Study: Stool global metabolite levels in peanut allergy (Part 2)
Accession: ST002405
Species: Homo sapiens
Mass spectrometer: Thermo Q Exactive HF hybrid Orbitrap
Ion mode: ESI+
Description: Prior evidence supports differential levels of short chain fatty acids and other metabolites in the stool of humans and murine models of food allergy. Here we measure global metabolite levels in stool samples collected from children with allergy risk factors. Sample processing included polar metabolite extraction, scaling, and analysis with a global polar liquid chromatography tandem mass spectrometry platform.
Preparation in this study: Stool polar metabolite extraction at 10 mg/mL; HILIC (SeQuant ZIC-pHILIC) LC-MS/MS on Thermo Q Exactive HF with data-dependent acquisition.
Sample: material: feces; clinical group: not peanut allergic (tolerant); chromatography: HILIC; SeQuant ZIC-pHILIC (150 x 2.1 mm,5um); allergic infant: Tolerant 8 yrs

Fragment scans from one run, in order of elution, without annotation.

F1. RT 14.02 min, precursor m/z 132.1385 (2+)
55.0551/19
60.0816/41
71.3508/2
73.0655/16
74.4179/2
74.4494/2
77.7208/3
77.7926/2
77.9392/2
81.2894/2
84.9545/2
85.0266/2
86.0972/14
86.3597/2
88.9420/2
93.2069/2
132.1385/100
154.3561/2

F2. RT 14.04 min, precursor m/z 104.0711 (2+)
58.0661/28
64.4107/8
65.4620/8
68.0502/45
70.9960/12
71.1484/9
74.0471/9
74.0854/8
74.1827/8
74.2093/8
77.2987/9
77.4710/9
80.9536/8
86.0607/37
86.3563/8
104.0712/100
107.8685/10
121.7765/11

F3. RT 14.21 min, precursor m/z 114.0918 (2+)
69.0706/6
70.9555/2
70.9932/2
74.0067/1
74.0469/2
77.2587/2
77.2958/1
77.3008/3
77.3424/1
79.0551/8
80.7693/2
84.4831/1
84.4890/2
96.0815/4
97.0655/1
107.8691/2
114.0917/100
131.7697/2

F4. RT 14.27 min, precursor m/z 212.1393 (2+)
58.0660/21
59.0500/4
70.0659/18
72.0816/20
88.0763/8
90.0921/13
98.0608/11
123.0112/15
125.0712/10
167.1180/4
168.0690/5
195.1129/100
212.1383/31

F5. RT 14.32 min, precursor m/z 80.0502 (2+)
53.0395/1
80.0502/100

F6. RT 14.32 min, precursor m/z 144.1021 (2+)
54.1201/1
71.0450/1
77.2481/1
77.3573/2
77.3625/1
77.9337/1
79.0548/6
80.8316/1
81.0706/20
92.8008/1
97.2255/1
107.8711/1
109.0653/9
126.0916/10
127.0757/2
131.8204/1
144.1021/100
153.7477/1

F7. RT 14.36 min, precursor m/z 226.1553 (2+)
70.0660/27
84.0815/8
125.0714/18
154.0737/7
209.1285/75
226.1552/100

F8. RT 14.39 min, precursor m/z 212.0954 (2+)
58.0660/5
70.0659/8
72.0815/4
90.0920/3
98.0606/4
123.0113/3
125.0711/4
167.1182/2
195.1130/42
212.0953/100

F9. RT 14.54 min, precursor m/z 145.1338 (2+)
51.8453/4
55.2444/4
62.9299/7
71.1490/4
72.0816/47
74.2577/5
77.4802/5
77.9400/5
80.8655/5
81.0035/5
84.7015/4
86.0609/7
86.0972/17
86.3588/5
121.7817/5
121.9663/15
128.1073/100
145.1336/47

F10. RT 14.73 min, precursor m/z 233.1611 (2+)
60.0567/13
70.0659/32
72.0818/5
77.6810/3
81.2371/3
84.0816/8
110.0970/10
112.0873/8
112.1131/8
114.1033/4
128.1074/16
130.0875/3
130.1229/8
156.1027/4
158.0924/4
174.1126/31
215.1511/4
233.1618/100

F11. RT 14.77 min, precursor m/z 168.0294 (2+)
66.0347/3
94.0293/19
122.0241/2
140.0343/41
168.0292/100

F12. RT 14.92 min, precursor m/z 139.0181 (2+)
56.9657/100
71.3926/14
71.4085/14
74.4408/12
74.4614/18
74.4778/13
74.5096/12
77.7365/17
77.7545/14
77.7707/11
77.7953/14
81.2280/13
85.0270/16
88.9766/12
93.2454/13
120.1930/11
154.3082/12
154.3237/12

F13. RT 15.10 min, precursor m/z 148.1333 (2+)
55.0551/17
58.0661/9
71.4362/2
71.5044/2
73.0656/8
76.0764/23
77.8473/2
77.8557/3
77.8917/2
77.9387/2
81.3570/2
82.0660/2
84.9908/2
85.0099/2
89.1409/2
107.8722/2
148.1334/100
154.3696/2

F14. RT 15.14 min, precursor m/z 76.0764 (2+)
58.0660/100
76.0765/8

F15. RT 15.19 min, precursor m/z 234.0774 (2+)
68.5390/3
71.4019/3
74.4709/3
74.4932/3
77.7419/3
77.7468/3
77.7661/3
77.8096/3
84.9710/4
86.3603/3
88.9967/3
112.0737/20
144.9931/73
217.1078/5
234.0772/100

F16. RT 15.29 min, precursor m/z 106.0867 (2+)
60.0453/11
70.0660/97
71.0499/100
73.5163/6
76.7075/8
76.7446/8
76.7489/7
76.8423/7
83.8786/7
86.3540/7
87.7953/7
88.0763/66
89.0429/10
92.0217/7
96.2174/7
96.5175/6
101.5283/7
106.0867/64

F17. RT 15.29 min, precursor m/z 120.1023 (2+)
56.0504/22
57.0708/11
58.9328/6
67.0550/53
70.6919/6
76.5370/7
77.9398/7
83.6687/7
83.6810/6
84.0816/9
85.0655/100
91.8399/7
96.2205/8
96.2954/6
102.0919/31
120.1021/13
121.7779/7
131.7696/10

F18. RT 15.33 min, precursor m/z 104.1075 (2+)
58.0660/4
60.0816/22
71.3034/1
77.6373/1
86.0604/1
104.1075/100

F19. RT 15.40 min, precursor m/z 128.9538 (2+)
62.9827/22
65.7905/3
71.3503/3
74.3214/3
74.4157/3
74.4639/4
77.5874/3
77.6876/3
77.7152/3
77.7389/3
77.7688/3
77.7985/4
77.9404/4
81.2672/3
81.2936/3
84.9718/4
96.2211/3
128.9538/100

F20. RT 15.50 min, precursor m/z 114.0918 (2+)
68.0505/1
69.0706/5
71.2890/2
72.0453/1
72.0813/1
74.3737/1
74.3838/1
77.6416/1
77.6521/1
77.6776/1
79.0550/6
81.1294/1
84.8386/1
84.8581/1
86.3598/1
96.0813/4
97.0652/1
114.0917/100

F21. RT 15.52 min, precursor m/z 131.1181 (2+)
72.0452/12
72.0816/61
114.0918/100
131.1180/28

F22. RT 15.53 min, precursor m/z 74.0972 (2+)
54.1255/1
56.0505/1
57.0345/1
58.9350/1
67.9575/1
67.9780/1
70.6923/1
70.6969/1
70.8106/1
70.8383/1
70.8426/1
70.8465/1
70.8844/1
70.9267/1
74.0972/100
77.9393/1
80.6411/1
88.5778/1

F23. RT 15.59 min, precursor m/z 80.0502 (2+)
53.0395/2
80.0502/100

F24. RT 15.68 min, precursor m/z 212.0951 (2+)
58.0660/5
59.0501/1
70.0658/1
72.0816/5
88.0764/2
90.0920/3
123.0112/3
168.0689/1
195.1124/2
212.0952/100

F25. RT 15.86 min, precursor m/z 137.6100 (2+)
58.0660/53
59.0738/12
60.0816/4
84.0814/9
114.6075/73
137.6100/100

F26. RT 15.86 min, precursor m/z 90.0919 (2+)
55.0552/48
72.0816/100
73.0656/20
90.0921/25

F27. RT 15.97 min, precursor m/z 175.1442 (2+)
56.0503/4
67.0551/4
84.0815/100
130.0865/67
130.1230/11
175.1442/93

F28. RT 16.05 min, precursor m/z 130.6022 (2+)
60.0816/30
74.5613/4
77.8413/5
77.8669/4
84.0814/100
85.0801/5
114.0916/12

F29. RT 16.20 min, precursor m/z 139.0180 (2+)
56.9657/100
71.3600/9
71.3644/9
71.3714/11
77.6978/12
77.7107/11
77.7158/14
77.7203/11
77.7551/12
77.8314/10
81.0453/10
81.1937/10
81.2074/12
96.2296/13
97.8146/9
97.8215/9
122.0719/15
154.3915/10

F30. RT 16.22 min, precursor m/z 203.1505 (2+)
70.0659/55
71.0611/21
88.0875/11
115.0872/10
116.0711/27
129.1390/6
133.0976/17
158.1283/7
172.1082/26
203.1506/100
